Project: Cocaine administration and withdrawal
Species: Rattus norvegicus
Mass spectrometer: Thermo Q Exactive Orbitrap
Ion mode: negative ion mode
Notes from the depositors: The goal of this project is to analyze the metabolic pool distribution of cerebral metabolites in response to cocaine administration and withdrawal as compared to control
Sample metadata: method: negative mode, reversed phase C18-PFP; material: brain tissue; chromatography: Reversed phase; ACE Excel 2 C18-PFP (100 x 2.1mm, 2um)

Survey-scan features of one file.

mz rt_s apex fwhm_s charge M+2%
930.0 123 1.2e4 2 1 -
616.2 123 7.4e3 5 - -
540.2 123 1.9e4 2 1 20
182.0 123 1.5e4 2 - -
502.1 124 2.0e4 2 1 -
549.2 124 1.3e4 2 - -
261.1 124 1.1e4 2 1 -
217.1 124 6.0e3 2 - -
455.3 124 7.7e3 1 - -
395.2 125 1.7e4 2 - -
221.1 125 9.6e3 2 - -
434.1 125 8.6e3 2 - -
722.1 125 8.5e3 2 - -
220.2 125 6.1e3 2 - -
348.1 125 6.2e3 3 - -
653.0 126 3.2e4 2 1 -
675.3 126 1.2e4 2 1 -
236.1 126 1.1e4 3 1 -
689.4 126 1.1e4 3 1 -
864.0 126 1.0e4 2 1 -
537.1 126 9.9e3 2 1 -
677.2 126 8.1e3 3 1 -
164.1 126 8.1e3 2 - -
399.2 126 7.4e3 2 - -
539.0 126 5.7e3 2 - -
260.1 126 3.1e4 2 - -
212.1 126 1.3e4 2 - -
181.1 126 1.1e4 2 - -
424.2 126 6.1e3 3 - -
288.2 127 1.7e4 3 1 -
545.0 127 1.8e4 2 1 -
720.0 127 1.6e4 2 - -
637.2 127 1.3e4 2 - -
617.1 127 8.1e3 5 1 -
645.0 128 3.1e4 2 - -
387.1 128 2.1e4 2 - -
353.3 128 2.0e4 1 - -
699.0 128 1.5e4 2 1 -
454.1 128 1.4e4 2 - -
378.2 128 1.0e4 3 - -
766.0 128 9.2e3 2 - -
616.2 128 8.9e3 3 - -
734.7 128 8.9e3 2 - -
599.0 128 8.6e3 3 - -
615.2 128 7.9e3 4 - -
613.0 128 7.7e3 2 - -
737.2 128 7.0e3 3 - -
558.1 128 6.2e3 3 - -
833.1 128 6.1e3 6 - -
750.2 128 5.9e3 4 - -
810.7 128 5.9e3 2 - -
795.9 128 2.9e4 2 1 -
315.1 128 2.4e4 2 - -
153.1 128 2.3e4 3 1 -
392.0 128 1.6e4 2 1 -
753.0 128 1.5e4 2 1 -
811.8 128 1.2e4 3 1 30
587.2 128 1.1e4 3 - -
944.0 128 1.1e4 2 - -
342.4 128 8.6e3 3 - -
801.1 128 6.9e3 4 - -
701.9 128 6.3e3 1 - -
524.0 129 1.7e4 2 - -
859.4 129 1.7e4 1 - -
792.5 129 1.5e4 2 - -
658.0 129 1.1e4 3 - -
762.2 129 1.1e4 2 - -
477.2 129 9.8e3 2 - -
682.1 129 9.1e3 4 - -
596.0 129 8.0e3 4 - -
283.2 129 6.9e3 4 - -
747.2 129 6.3e3 3 - -
626.9 129 6.0e3 2 - -
190.1 129 5.9e3 5 - -
608.2 129 2.3e4 2 1 -
647.3 129 2.1e4 2 - -
275.1 129 2.0e4 2 - -
692.2 129 1.5e4 2 - -
474.3 129 1.4e4 2 1 -
858.2 129 1.4e4 2 - -
588.2 129 1.2e4 4 1 -
121.0 129 1.2e4 2 - -
596.3 129 1.2e4 3 - -
398.2 129 1.1e4 3 - -
606.1 129 1.1e4 2 - -
879.2 129 9.5e3 2 1 -
760.9 129 9.5e3 2 - -
726.2 129 9.3e3 3 - -
604.8 129 8.3e3 3 - -
463.1 129 8.0e3 2 - -
321.1 129 7.9e3 2 - -
681.1 129 6.9e3 5 - -
306.2 129 5.7e3 2 - -
664.3 129 5.7e3 2 - -
415.4 129 3.5e4 2 - -
643.5 129 2.8e4 3 - -
572.7 129 2.6e4 2 - -
434.2 129 2.3e4 2 1 16
253.1 129 2.3e4 2 - -
473.2 129 2.1e4 3 - -
